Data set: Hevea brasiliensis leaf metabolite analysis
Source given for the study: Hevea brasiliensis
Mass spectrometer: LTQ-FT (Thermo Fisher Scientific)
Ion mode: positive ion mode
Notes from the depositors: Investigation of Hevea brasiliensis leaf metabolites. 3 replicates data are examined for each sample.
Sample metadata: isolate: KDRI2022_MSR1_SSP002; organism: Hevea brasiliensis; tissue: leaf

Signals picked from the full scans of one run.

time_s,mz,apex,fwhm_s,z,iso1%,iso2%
1534,623.165,7.1e3,12,-,-,-
1534,390.172,6.9e3,12,-,-,-
1536,496.274,1.8e4,9,-,-,-
1536,540.947,8.5e3,15,-,-,-
1536,381.036,8.5e3,9,-,-,-
1536,463.119,6.2e3,12,-,-,-
1537,474.292,9.8e3,9,-,-,-
1537,463.156,7.4e3,5,-,-,-
1540,463.158,5.6e3,7,-,-,-
1542,409.110,1.2e4,6,-,-,-
1542,499.192,5.7e3,9,-,-,-
1543,404.154,1.4e4,7,-,-,-
1543,462.197,5.5e3,6,-,-,-
1544,381.036,8.1e3,9,-,-,-
1544,405.208,6.5e3,34,-,-,-
1546,404.155,3.5e4,6,-,-,-
1546,586.250,3.3e4,10,1,34,-
1546,311.995,1.4e4,12,-,-,-
1546,471.081,6.3e3,8,-,-,-
1546,382.029,6.2e3,25,-,-,-
1546,822.411,6.1e3,12,-,-,-
1546,551.212,6.0e3,11,-,-,-
1546,404.144,5.4e3,8,-,-,-
1548,304.634,7.7e3,9,-,-,-
1548,570.325,7.3e3,50,-,-,-
1548,867.213,6.9e3,6,-,-,-
1548,379.090,6.0e3,9,-,-,-
1548,208.039,6.0e3,37,-,-,-
1548,379.096,5.5e3,11,-,-,-
1549,379.100,2.8e4,11,1,13,-
1549,381.036,8.6e3,12,-,-,-
1551,473.105,1.7e4,7,-,-,-
1551,374.145,9.7e3,8,-,-,-
1551,595.200,6.1e3,12,-,-,-
1552,286.066,1.1e4,12,-,-,-
1552,266.233,5.9e3,22,-,-,-
1554,468.150,2.5e4,7,1,27,-
1554,471.154,1.1e4,7,-,-,-
1554,387.197,6.4e3,16,-,-,-
1554,541.093,6.4e3,7,-,-,-
